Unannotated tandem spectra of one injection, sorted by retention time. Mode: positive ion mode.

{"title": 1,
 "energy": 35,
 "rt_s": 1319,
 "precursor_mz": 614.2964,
 "moz": [280.9969, 307.3245, 477.8495, 494.8929, 521.4489, 549.8737, 568.0002, 568.9194, 577.8021, 585.7670, 586.8082, 590.8869, 595.8566, 597.7598],
 "rel": [27, 17, 33, 27, 48, 20, 48, 20, 75, 100, 40, 71, 64, 27]}

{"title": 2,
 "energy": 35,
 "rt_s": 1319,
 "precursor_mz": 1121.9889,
 "moz": [553.4464, 654.1984, 666.1469, 667.0554, 678.4045, 758.3297, 778.1255, 790.1810, 878.1887, 879.1571, 890.1729, 891.1179, 990.1263, 991.0767],
 "rel": [5, 6, 8, 6, 3, 8, 23, 6, 20, 5, 47, 4, 100, 16]}

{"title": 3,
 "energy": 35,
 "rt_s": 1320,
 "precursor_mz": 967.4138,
 "moz": [778.2394, 922.7057, 931.6744],
 "rel": [100, 31, 29]}

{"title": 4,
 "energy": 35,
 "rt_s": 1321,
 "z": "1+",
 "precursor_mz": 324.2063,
 "moz": [212.0953, 268.1624],
 "rel": [4, 100]}

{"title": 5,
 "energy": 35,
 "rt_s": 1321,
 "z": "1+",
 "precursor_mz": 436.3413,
 "moz": [148.9377, 331.6977, 390.3822, 391.0700, 391.7441, 395.0135, 417.9489],
 "rel": [4, 4, 20, 100, 3, 5, 7]}

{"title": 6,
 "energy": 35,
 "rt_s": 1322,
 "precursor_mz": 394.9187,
 "moz": [134.1071, 149.9473, 229.0965, 243.8829, 261.1941, 280.9290, 299.3751, 311.1991, 319.2012, 349.2637, 350.1407, 353.9801, 376.8876, 380.4335],
 "rel": [9, 22, 7, 15, 10, 10, 10, 19, 19, 59, 10, 100, 56, 27]}

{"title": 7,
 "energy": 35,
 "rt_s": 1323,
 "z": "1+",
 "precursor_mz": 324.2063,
 "moz": [212.1834, 268.1486],
 "rel": [3, 100]}

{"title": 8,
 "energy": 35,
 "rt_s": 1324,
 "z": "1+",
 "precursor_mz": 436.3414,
 "moz": [148.8877, 278.7593, 391.1384, 392.0598, 394.7402, 417.9737, 420.9985],
 "rel": [7, 3, 100, 2, 4, 6, 2]}

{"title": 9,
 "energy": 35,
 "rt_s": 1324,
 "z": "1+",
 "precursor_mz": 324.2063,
 "moz": [212.0208, 213.1135, 268.1548, 269.1891, 307.1324],
 "rel": [2, 3, 56, 100, 3]}

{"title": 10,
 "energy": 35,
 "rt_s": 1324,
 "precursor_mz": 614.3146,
 "moz": [331.3345, 347.3734, 401.0909, 535.0031, 570.9533, 572.8718, 581.9553, 585.8649, 586.7735, 587.9502, 588.9153, 595.7046, 597.2184, 605.7235],
 "rel": [18, 26, 19, 69, 21, 17, 50, 62, 31, 31, 38, 100, 44, 43]}

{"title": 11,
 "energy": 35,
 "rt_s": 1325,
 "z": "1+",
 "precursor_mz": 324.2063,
 "moz": [212.0534, 268.1633],
 "rel": [3, 100]}

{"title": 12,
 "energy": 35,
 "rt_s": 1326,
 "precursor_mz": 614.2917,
 "moz": [287.0780, 373.1031, 476.2378, 558.8079, 567.9702, 570.5878, 572.0365, 572.7091, 573.9094, 575.9639, 595.5259, 596.1796, 597.1604, 597.8242],
 "rel": [14, 11, 17, 9, 100, 30, 18, 28, 14, 22, 17, 57, 18, 18]}

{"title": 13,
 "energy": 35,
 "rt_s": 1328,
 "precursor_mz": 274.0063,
 "moz": [145.0276, 149.1117, 169.9383, 192.0499, 201.2187, 203.2077, 211.2608, 224.1461, 227.1910, 231.1989, 232.9522, 246.2867, 251.0198, 256.0394],
 "rel": [38, 17, 7, 9, 9, 8, 10, 8, 9, 12, 100, 16, 14, 52]}

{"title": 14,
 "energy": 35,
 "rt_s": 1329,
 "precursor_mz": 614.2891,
 "moz": [325.1292, 356.0319, 509.9073, 553.4305, 567.8448, 568.4847, 573.1640, 579.2425, 586.8833, 589.7031, 596.0582],
 "rel": [9, 16, 37, 19, 22, 100, 32, 16, 41, 36, 40]}

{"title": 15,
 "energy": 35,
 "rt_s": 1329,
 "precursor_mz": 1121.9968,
 "moz": [678.4310, 679.2147, 699.1589, 764.2144, 766.6935, 778.0698, 790.2013, 870.2242, 878.1960, 878.9127, 890.1273, 990.2505, 991.3260, 1008.4617],
 "rel": [6, 3, 4, 5, 7, 16, 3, 3, 14, 5, 42, 100, 8, 3]}

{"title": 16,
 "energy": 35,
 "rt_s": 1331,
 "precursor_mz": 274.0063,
 "moz": [134.9174, 147.9799, 163.2104, 190.1524, 198.0645, 199.8607, 214.8427, 217.2112, 228.0701, 232.9265, 245.8138, 250.8978, 256.3049, 257.0767],
 "rel": [9, 5, 5, 9, 5, 12, 11, 11, 11, 100, 5, 14, 15, 16]}

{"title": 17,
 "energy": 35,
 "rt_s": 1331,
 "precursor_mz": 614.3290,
 "moz": [358.1902, 359.3354, 526.8355, 528.7676, 541.6194, 556.8173, 568.4733, 572.9455, 590.2738, 591.9455, 595.9987, 596.8691, 603.7301, 604.5037],
 "rel": [40, 41, 24, 6, 8, 29, 27, 43, 100, 30, 98, 51, 23, 6]}

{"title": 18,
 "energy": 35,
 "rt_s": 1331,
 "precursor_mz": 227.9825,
 "moz": [130.0358, 186.9383, 199.8137, 210.0379],
 "rel": [2, 100, 2, 13]}

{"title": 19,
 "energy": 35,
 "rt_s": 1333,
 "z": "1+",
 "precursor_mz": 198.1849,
 "moz": [68.9708, 81.0540, 82.9781, 93.0456, 95.0572, 96.9783, 100.1113, 107.0945, 111.0645, 113.9540, 120.9931, 125.0231, 128.1007, 180.0197],
 "rel": [46, 44, 97, 49, 41, 100, 32, 55, 36, 30, 59, 24, 28, 34]}

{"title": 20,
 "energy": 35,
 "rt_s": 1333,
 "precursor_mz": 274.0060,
 "moz": [104.9320, 106.9962, 162.8057, 189.9084, 203.0633, 215.8477, 217.0471, 230.2708, 231.9706, 233.0565, 249.9726, 255.0970, 255.9209, 257.2308],
 "rel": [22, 12, 10, 17, 14, 11, 60, 10, 9, 88, 16, 100, 72, 21]}

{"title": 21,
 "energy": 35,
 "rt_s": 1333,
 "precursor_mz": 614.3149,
 "moz": [246.9943, 357.1351, 443.9977, 481.0693, 498.0023, 568.0370, 572.6437, 578.0844, 579.0469, 585.8515, 593.9001, 595.9423, 597.1757],
 "rel": [53, 14, 12, 13, 33, 100, 39, 28, 32, 76, 49, 37, 21]}

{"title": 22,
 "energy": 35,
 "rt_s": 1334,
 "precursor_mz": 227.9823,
 "moz": [174.8775, 187.0244, 210.0230, 212.2141],
 "rel": [2, 100, 7, 5]}

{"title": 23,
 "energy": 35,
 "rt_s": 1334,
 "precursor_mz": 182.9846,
 "moz": [141.9225, 164.9785],
 "rel": [100, 3]}

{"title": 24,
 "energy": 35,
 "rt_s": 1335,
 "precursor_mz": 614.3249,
 "moz": [427.7244, 494.7396, 519.0896, 534.0723, 568.0762, 568.9056, 569.5914, 575.8462, 579.5101, 591.4048, 595.7642, 596.9641, 598.8900, 604.8659],
 "rel": [54, 32, 11, 100, 76, 19, 6, 49, 20, 62, 30, 56, 39, 55]}

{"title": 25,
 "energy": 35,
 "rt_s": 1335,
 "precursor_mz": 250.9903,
 "moz": [98.9965, 116.8623, 136.0992, 136.9929, 150.8770, 175.0116, 180.0108, 194.1137, 208.9769, 209.8777, 223.1528, 227.9570, 232.9980, 235.0560],
 "rel": [5, 4, 9, 5, 4, 14, 4, 4, 16, 21, 6, 5, 100, 10]}

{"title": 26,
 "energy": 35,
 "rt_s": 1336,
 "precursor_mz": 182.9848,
 "moz": [141.8457, 164.9705],
 "rel": [100, 3]}

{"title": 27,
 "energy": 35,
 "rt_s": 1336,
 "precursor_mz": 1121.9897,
 "moz": [666.0406, 678.1024, 758.2593, 766.0504, 778.0982, 778.8833, 790.1279, 858.0884, 878.1504, 879.2770, 890.2040, 891.2893, 990.1133, 991.1256],
 "rel": [6, 12, 3, 4, 22, 7, 5, 10, 16, 9, 41, 4, 100, 23]}

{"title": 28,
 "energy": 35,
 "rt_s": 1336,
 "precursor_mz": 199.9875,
 "moz": [82.9814, 97.0464, 111.1149, 122.0572, 158.8875, 181.9928],
 "rel": [2, 2, 2, 2, 100, 3]}

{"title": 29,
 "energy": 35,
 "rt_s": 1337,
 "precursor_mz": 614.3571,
 "moz": [485.9431, 504.2734, 560.7745, 569.1619, 572.3991, 595.9365, 596.9678, 598.7958, 599.4882, 600.0981, 600.7099, 601.9136],
 "rel": [14, 9, 28, 38, 20, 45, 100, 36, 45, 19, 24, 24]}

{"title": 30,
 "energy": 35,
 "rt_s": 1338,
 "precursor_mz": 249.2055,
 "moz": [101.0041, 115.0218, 116.9538, 123.0971, 159.0041, 172.9986, 175.1758, 190.9902, 193.1014, 203.1834, 206.9758, 208.9964, 228.9000, 230.9485],
 "rel": [7, 20, 12, 3, 3, 100, 6, 2, 9, 6, 4, 3, 5, 24]}

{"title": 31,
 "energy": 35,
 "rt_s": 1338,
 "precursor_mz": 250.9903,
 "moz": [117.1076, 136.1098, 174.0961, 174.9807, 180.1522, 181.1080, 205.1469, 209.0965, 210.0511, 226.9079, 227.8161, 232.9665, 234.2698, 235.0692],
 "rel": [6, 5, 7, 13, 6, 6, 5, 13, 29, 4, 11, 100, 4, 13]}

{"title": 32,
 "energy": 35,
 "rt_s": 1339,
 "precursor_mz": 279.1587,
 "moz": [149.0408, 166.9388, 201.0959, 203.0877, 204.8618, 207.0836, 221.2006, 232.9169, 237.8868, 243.2531, 255.7907, 261.0130, 263.0641, 264.0885],
 "rel": [32, 24, 3, 3, 100, 2, 3, 3, 52, 5, 6, 22, 2, 3]}

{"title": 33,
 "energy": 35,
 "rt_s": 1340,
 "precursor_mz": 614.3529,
 "moz": [265.0087, 517.4830, 530.1635, 550.5327, 559.2589, 572.9660, 582.4966, 591.3996, 595.8397, 597.2236, 599.6196],
 "rel": [5, 7, 6, 12, 5, 14, 12, 10, 100, 23, 45]}

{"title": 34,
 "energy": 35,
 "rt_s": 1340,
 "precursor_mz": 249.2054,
 "moz": [115.0707, 116.9662, 123.0856, 135.0927, 161.1562, 173.0854, 175.0059, 176.0502, 193.1123, 203.0782, 208.0377, 208.9131, 221.2285, 230.9982],
 "rel": [32, 19, 6, 3, 3, 100, 11, 3, 8, 6, 9, 3, 9, 27]}

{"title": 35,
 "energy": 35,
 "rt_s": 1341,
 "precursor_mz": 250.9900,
 "moz": [98.9683, 116.9707, 136.1140, 137.0049, 175.0960, 180.1018, 208.9692, 210.0154, 211.9656, 222.8607, 226.9423, 227.8350, 232.9473, 235.0300],
 "rel": [3, 5, 5, 5, 12, 8, 20, 28, 4, 5, 6, 10, 100, 14]}

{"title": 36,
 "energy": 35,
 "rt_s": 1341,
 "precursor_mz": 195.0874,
 "moz": [89.0041, 109.9268, 133.0003, 138.0444, 151.0298, 154.0650, 176.8874],
 "rel": [4, 4, 5, 100, 4, 2, 55]}

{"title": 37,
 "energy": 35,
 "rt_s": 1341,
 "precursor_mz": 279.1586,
 "moz": [149.0641, 160.9218, 167.0078, 183.2071, 201.0115, 204.2284, 204.9746, 223.0812, 233.0681, 236.1950, 237.9202, 251.2699, 260.8726, 261.8818],
 "rel": [50, 4, 29, 3, 5, 11, 100, 3, 3, 3, 59, 4, 26, 4]}

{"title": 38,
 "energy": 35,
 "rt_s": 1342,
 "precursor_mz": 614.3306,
 "moz": [280.9286, 463.9987, 487.1360, 529.0248, 558.4097, 568.0042, 568.6795, 570.9752, 572.6054, 577.9319, 586.6938, 589.1577, 595.9537, 596.6152],
 "rel": [12, 6, 13, 29, 19, 100, 51, 15, 35, 9, 16, 53, 76, 17]}

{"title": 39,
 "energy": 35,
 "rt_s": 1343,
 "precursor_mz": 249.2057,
 "moz": [100.9100, 115.0476, 116.9988, 132.9510, 173.1765, 175.0129, 193.1080, 202.8602, 207.8900, 208.9748, 216.9000, 221.0915, 231.0296, 233.1299],
 "rel": [8, 35, 21, 6, 100, 14, 7, 8, 15, 10, 4, 9, 47, 7]}

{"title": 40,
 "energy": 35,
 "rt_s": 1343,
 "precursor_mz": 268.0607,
 "moz": [181.9989, 212.0754, 226.9828, 240.2202, 244.8810, 250.1142, 251.9406],
 "rel": [2, 100, 14, 3, 4, 15, 4]}

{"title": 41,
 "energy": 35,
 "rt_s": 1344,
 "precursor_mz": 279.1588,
 "moz": [149.0400, 166.8816, 204.0994, 204.9081, 223.1331, 233.1424, 235.1060, 237.7651, 255.7206, 260.9735, 264.0291],
 "rel": [34, 15, 6, 100, 3, 4, 2, 47, 3, 23, 3]}

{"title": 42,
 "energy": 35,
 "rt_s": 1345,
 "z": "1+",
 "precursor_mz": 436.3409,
 "moz": [148.9568, 279.0743, 390.4614, 391.0750, 394.7366, 395.9423, 407.6663, 417.9864],
 "rel": [3, 5, 27, 100, 4, 2, 3, 12]}

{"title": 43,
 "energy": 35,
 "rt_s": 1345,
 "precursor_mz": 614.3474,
 "moz": [359.8300, 435.8118, 456.2463, 551.1530, 558.5811, 560.2159, 569.9902, 573.0347, 593.6440, 595.9127, 597.4918],
 "rel": [22, 14, 13, 100, 30, 15, 29, 35, 13, 65, 5]}

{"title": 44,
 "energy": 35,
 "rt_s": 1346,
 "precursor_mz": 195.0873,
 "moz": [89.0541, 133.1497, 138.0762, 150.9412, 154.0184, 166.9534, 176.8509],
 "rel": [4, 3, 100, 7, 3, 2, 67]}

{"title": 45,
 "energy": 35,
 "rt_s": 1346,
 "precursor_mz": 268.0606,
 "moz": [212.1550, 226.9539, 250.1299, 252.2475],
 "rel": [100, 15, 16, 3]}

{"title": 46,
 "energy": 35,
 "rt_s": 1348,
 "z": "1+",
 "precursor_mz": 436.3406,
 "moz": [148.9638, 260.0693, 260.7240, 390.3430, 391.0013, 395.0636, 418.1991],
 "rel": [7, 3, 3, 5, 100, 5, 7]}

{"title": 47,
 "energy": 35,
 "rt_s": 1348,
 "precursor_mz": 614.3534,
 "moz": [344.0527, 402.7117, 459.1206, 534.5727, 542.0214, 568.1754, 569.2664, 572.7471, 573.4306, 576.7080, 585.9084, 586.9832, 595.9207, 598.2248],
 "rel": [26, 23, 25, 19, 21, 30, 17, 100, 50, 17, 34, 25, 93, 22]}

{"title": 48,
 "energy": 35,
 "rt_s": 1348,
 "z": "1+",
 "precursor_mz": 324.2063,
 "moz": [268.1787, 269.1952],
 "rel": [40, 100]}

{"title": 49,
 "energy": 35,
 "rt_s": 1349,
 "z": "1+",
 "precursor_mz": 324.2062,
 "moz": [212.1249, 268.1715],
 "rel": [3, 100]}

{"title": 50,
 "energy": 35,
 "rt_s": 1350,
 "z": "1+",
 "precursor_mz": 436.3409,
 "moz": [149.0645, 278.8227, 332.0081, 390.3588, 391.1465, 395.2737, 398.6591, 418.0043],
 "rel": [6, 3, 3, 17, 100, 3, 3, 3]}

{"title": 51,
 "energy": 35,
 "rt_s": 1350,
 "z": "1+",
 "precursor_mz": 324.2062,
 "moz": [212.1754, 213.0618, 268.1676, 269.1820],
 "rel": [2, 3, 44, 100]}

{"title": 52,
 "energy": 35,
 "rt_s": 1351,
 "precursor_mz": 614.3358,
 "moz": [326.2131, 349.1589, 497.1990, 504.8223, 542.9559, 554.7053, 555.7401, 567.6434, 573.0522, 577.8832, 586.6751, 595.7742, 596.3747, 597.2349],
 "rel": [56, 47, 34, 40, 27, 42, 64, 79, 75, 29, 29, 100, 96, 77]}

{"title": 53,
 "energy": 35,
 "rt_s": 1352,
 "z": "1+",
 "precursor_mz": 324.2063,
 "moz": [212.1316, 268.1946],
 "rel": [3, 100]}

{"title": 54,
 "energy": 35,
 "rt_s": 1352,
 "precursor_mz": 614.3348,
 "moz": [243.1717, 287.2839, 358.0962, 567.8249, 572.5569, 587.4964, 594.6291, 595.8420, 597.5034, 604.9678],
 "rel": [40, 21, 32, 54, 36, 37, 19, 90, 37, 100]}

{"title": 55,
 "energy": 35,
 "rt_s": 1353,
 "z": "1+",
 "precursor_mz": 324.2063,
 "moz": [212.2649, 268.1835, 269.1634, 306.9714],
 "rel": [2, 45, 100, 2]}

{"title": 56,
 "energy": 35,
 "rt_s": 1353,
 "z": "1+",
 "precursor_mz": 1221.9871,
 "moz": [766.1764, 778.2129, 866.3722, 878.1586, 879.1874, 890.1599, 978.1531, 979.2462, 990.2784, 991.0591, 1070.5400, 1090.1826, 1091.0305, 1091.6848],
 "rel": [5, 7, 4, 23, 5, 6, 26, 11, 40, 5, 3, 100, 9, 6]}

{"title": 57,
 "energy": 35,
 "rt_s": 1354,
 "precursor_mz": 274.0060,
 "moz": [162.1448, 163.1684, 164.0455, 175.2133, 177.1503, 212.9547, 214.9883, 217.2278, 229.7608, 232.9559, 246.1396, 250.8451, 255.2742, 255.9823],
 "rel": [19, 13, 23, 10, 17, 15, 12, 26, 10, 100, 12, 21, 52, 71]}

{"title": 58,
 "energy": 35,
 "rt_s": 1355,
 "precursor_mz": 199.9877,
 "moz": [83.0882, 110.9681, 158.8340, 181.8958],
 "rel": [3, 2, 100, 4]}

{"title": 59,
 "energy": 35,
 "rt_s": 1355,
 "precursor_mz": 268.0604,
 "moz": [184.1468, 212.0809, 226.8910, 239.9231, 244.7845, 250.0358, 252.0845],
 "rel": [3, 100, 15, 3, 2, 17, 3]}

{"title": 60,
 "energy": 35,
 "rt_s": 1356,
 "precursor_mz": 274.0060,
 "moz": [121.0997, 143.1277, 149.1572, 199.1813, 203.0099, 228.0533, 228.8583, 232.8579, 246.0792, 246.7565, 250.8572, 255.2863, 256.0946, 259.8877],
 "rel": [12, 18, 20, 9, 12, 19, 16, 100, 24, 13, 16, 50, 76, 12]}

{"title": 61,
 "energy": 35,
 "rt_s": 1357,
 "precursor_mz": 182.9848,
 "moz": [141.8839, 164.9537],
 "rel": [100, 3]}

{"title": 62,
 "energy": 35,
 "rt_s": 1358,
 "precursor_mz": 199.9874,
 "moz": [97.0693, 110.9884, 158.8600, 182.0320],
 "rel": [3, 3, 100, 7]}

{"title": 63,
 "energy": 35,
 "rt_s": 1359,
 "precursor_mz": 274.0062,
 "moz": [120.9304, 123.1319, 170.8325, 182.0476, 215.7744, 217.0331, 230.9315, 232.8992, 245.8714, 250.8892, 255.1841, 255.9330, 257.1636, 268.0271],
 "rel": [7, 7, 8, 9, 8, 10, 8, 100, 12, 11, 32, 52, 20, 7]}

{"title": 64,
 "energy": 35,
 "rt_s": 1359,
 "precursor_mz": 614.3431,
 "moz": [504.7911, 560.9424, 570.6176, 572.7879, 579.0909, 586.7328, 595.7343, 596.9999],
 "rel": [13, 18, 42, 100, 40, 9, 61, 17]}

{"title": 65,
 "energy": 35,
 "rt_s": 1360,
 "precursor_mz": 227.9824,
 "moz": [172.0895, 186.9413, 191.7845, 210.0338],
 "rel": [3, 100, 2, 14]}

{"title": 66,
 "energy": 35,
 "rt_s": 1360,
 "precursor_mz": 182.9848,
 "moz": [141.9271, 164.9543],
 "rel": [100, 2]}

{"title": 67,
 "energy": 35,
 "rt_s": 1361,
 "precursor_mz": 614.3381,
 "moz": [301.1058, 393.3826, 544.9499, 555.3455, 556.3494, 568.0074, 570.6486, 572.9048, 575.3035, 588.9771, 593.7193, 595.6693, 597.0107, 603.7368],
 "rel": [12, 34, 69, 15, 24, 45, 17, 45, 32, 28, 39, 100, 11, 24]}

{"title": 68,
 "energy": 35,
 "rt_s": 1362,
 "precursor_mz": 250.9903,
 "moz": [99.0889, 116.9979, 122.9940, 136.1092, 174.9481, 180.2169, 195.2281, 208.9183, 210.0347, 222.9335, 226.8252, 227.8570, 233.0088, 235.0765],
 "rel": [6, 10, 6, 8, 25, 7, 6, 55, 23, 7, 7, 7, 100, 19]}

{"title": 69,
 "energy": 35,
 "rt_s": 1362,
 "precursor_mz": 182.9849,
 "moz": [141.8798],
 "rel": [100]}

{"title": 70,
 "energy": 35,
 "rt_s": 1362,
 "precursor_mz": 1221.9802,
 "moz": [665.9318, 766.1281, 778.0387, 846.5062, 878.0245, 890.0151, 978.0280, 989.4979, 990.1710, 991.3710, 1070.0454, 1090.1492, 1091.1013, 1202.3567],
 "rel": [5, 4, 11, 4, 17, 21, 33, 4, 53, 14, 7, 100, 8, 3]}

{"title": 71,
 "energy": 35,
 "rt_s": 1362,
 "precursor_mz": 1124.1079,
 "moz": [567.2916, 746.1884, 779.0898, 871.3669, 880.2048, 891.4236, 892.3718, 991.1344, 1073.2310, 1078.0400, 1078.7826, 1103.7058, 1109.1343],
 "rel": [40, 100, 47, 15, 90, 16, 36, 49, 30, 28, 25, 8, 84]}

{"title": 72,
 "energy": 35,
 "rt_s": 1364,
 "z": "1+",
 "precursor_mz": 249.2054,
 "moz": [101.0022, 115.0114, 116.9430, 123.0228, 158.9326, 172.9200, 175.0399, 190.9237, 193.1030, 208.1161, 208.9255, 221.0866, 230.9434, 232.9027],
 "rel": [5, 22, 11, 5, 3, 100, 8, 3, 9, 7, 2, 5, 19, 6]}

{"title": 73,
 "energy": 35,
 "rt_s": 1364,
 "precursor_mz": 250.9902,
 "moz": [98.9235, 117.1052, 136.1448, 174.0557, 175.0233, 195.1307, 207.0769, 209.1369, 209.9834, 227.9888, 230.1614, 232.9958, 234.8650, 235.9096],
 "rel": [5, 9, 9, 5, 33, 6, 6, 28, 41, 9, 5, 100, 31, 9]}

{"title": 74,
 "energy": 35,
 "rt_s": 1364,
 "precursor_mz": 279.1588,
 "moz": [148.9966, 166.9034, 191.0617, 201.0323, 204.8782, 222.9899, 233.0374, 237.8170, 260.9088],
 "rel": [25, 18, 3, 3, 100, 5, 3, 67, 18]}

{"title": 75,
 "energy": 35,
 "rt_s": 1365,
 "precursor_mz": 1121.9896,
 "moz": [555.0498, 626.3290, 678.1116, 766.0899, 766.9995, 778.0546, 790.0375, 877.9562, 879.0032, 890.0288, 891.0388, 969.8508, 990.0730, 991.3337],
 "rel": [3, 4, 4, 8, 3, 5, 4, 21, 6, 34, 12, 9, 100, 19]}

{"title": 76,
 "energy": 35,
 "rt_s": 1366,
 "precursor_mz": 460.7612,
 "moz": [161.1307, 193.1378, 285.9926, 316.9726, 372.2209, 405.9343, 414.3392, 415.4173, 419.4014, 420.0320, 424.6655, 437.7962, 442.0888, 443.1298],
 "rel": [4, 8, 5, 4, 3, 8, 17, 22, 100, 19, 7, 5, 4, 54]}

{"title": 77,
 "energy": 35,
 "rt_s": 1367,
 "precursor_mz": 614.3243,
 "moz": [442.8978, 468.1370, 505.7753, 527.6931, 542.6381, 568.0188, 569.6746, 571.6761, 572.6796, 578.5738, 586.8925, 591.9166, 595.8069, 596.7151],
 "rel": [50, 21, 7, 41, 21, 24, 14, 10, 45, 10, 43, 23, 52, 100]}

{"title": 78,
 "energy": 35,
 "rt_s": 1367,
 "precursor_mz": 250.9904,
 "moz": [116.8509, 136.0709, 174.1813, 175.0656, 180.1139, 192.9675, 195.0927, 204.8485, 209.0020, 209.9718, 227.9019, 232.9287, 234.9524, 235.8649],
 "rel": [6, 11, 6, 16, 13, 4, 6, 5, 27, 45, 9, 100, 13, 7]}

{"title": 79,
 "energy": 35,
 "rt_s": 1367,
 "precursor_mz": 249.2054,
 "moz": [100.9303, 115.0226, 117.0141, 135.0664, 172.9948, 175.0366, 176.0699, 191.1143, 193.0101, 203.0914, 206.9767, 207.9147, 221.0662, 231.0376],
 "rel": [5, 33, 17, 3, 100, 8, 3, 4, 6, 5, 3, 9, 8, 28]}

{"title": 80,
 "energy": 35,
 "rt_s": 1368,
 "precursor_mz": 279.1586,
 "moz": [135.0039, 148.9534, 167.0259, 201.0667, 204.8192, 237.1340, 237.8950, 260.7161],
 "rel": [3, 40, 16, 4, 100, 2, 46, 21]}

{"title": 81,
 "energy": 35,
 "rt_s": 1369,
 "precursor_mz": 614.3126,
 "moz": [527.4055, 559.5170, 567.7816, 569.1896, 572.7812, 578.0430, 578.7758, 585.0717, 587.8494, 591.0246, 595.8469, 596.8931],
 "rel": [21, 32, 14, 17, 37, 37, 10, 12, 8, 17, 74, 100]}

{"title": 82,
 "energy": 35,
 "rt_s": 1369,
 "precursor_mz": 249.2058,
 "moz": [96.9280, 101.0407, 115.0647, 116.9872, 172.9838, 174.9087, 191.0355, 193.2278, 203.0782, 207.0932, 207.8933, 208.9406, 221.1225, 231.1474],
 "rel": [3, 4, 25, 21, 100, 12, 2, 3, 11, 3, 6, 4, 8, 21]}

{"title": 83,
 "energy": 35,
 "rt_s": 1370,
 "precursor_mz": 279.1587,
 "moz": [148.9442, 166.9665, 204.9320, 223.1447, 233.1214, 237.8441, 243.1934, 251.2300, 252.2823, 255.7257, 260.9492],
 "rel": [30, 16, 100, 2, 5, 51, 4, 3, 3, 7, 15]}

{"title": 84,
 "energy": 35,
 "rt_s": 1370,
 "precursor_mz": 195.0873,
 "moz": [89.0272, 109.9541, 133.0304, 138.0355, 151.0509, 163.0685, 167.0100, 176.8929],
 "rel": [4, 4, 4, 100, 7, 4, 3, 66]}

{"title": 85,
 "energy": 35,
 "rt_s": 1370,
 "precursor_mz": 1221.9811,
 "moz": [758.2178, 765.9835, 778.1672, 866.3833, 877.9951, 889.9441, 958.3293, 969.9229, 978.2620, 979.1497, 990.1243, 991.3381, 1090.1028, 1091.1713],
 "rel": [7, 11, 6, 5, 27, 9, 6, 5, 38, 7, 57, 8, 100, 4]}

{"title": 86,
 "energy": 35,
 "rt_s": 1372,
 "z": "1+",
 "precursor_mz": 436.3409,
 "moz": [149.0579, 278.9486, 391.0316, 417.8821],
 "rel": [5, 4, 100, 4]}

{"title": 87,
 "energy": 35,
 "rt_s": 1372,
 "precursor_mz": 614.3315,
 "moz": [194.9635, 199.1745, 355.9795, 358.0522, 473.7905, 479.8414, 568.0114, 572.7646, 578.0982, 579.0057, 582.9951, 594.9744, 595.7001, 604.9993],
 "rel": [13, 36, 21, 9, 16, 31, 40, 9, 39, 12, 11, 14, 100, 16]}

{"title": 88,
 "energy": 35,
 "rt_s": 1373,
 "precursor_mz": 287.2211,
 "moz": [124.8414, 131.1521, 186.9022, 199.1628, 223.0291, 225.0701, 227.0715, 241.2131, 244.2065, 246.0048, 246.9650, 269.1558, 269.9481, 271.0562],
 "rel": [16, 8, 20, 18, 9, 39, 11, 14, 11, 44, 9, 100, 18, 25]}

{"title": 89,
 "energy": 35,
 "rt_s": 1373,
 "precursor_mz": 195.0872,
 "moz": [89.0267, 109.9889, 132.9742, 138.0444, 151.0763, 163.0968, 176.9040],
 "rel": [3, 3, 4, 100, 6, 2, 46]}

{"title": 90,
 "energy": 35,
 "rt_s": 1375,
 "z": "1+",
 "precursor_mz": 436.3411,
 "moz": [148.9422, 260.2814, 390.9935, 395.0023, 417.9248],
 "rel": [4, 2, 100, 3, 3]}

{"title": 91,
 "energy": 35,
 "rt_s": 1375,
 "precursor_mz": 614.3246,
 "moz": [493.3206, 536.9227, 558.8214, 570.5508, 572.0031, 577.6435, 585.0049, 586.9013, 587.7928, 591.7548, 595.9672, 596.5909, 600.0161, 609.6780],
 "rel": [10, 38, 9, 8, 7, 8, 33, 25, 6, 6, 100, 19, 33, 49]}

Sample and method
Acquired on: LTQ-FT (Thermo Fisher Scientific)
Sample: a blank or control run
Data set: LC-MS analysis of parsley
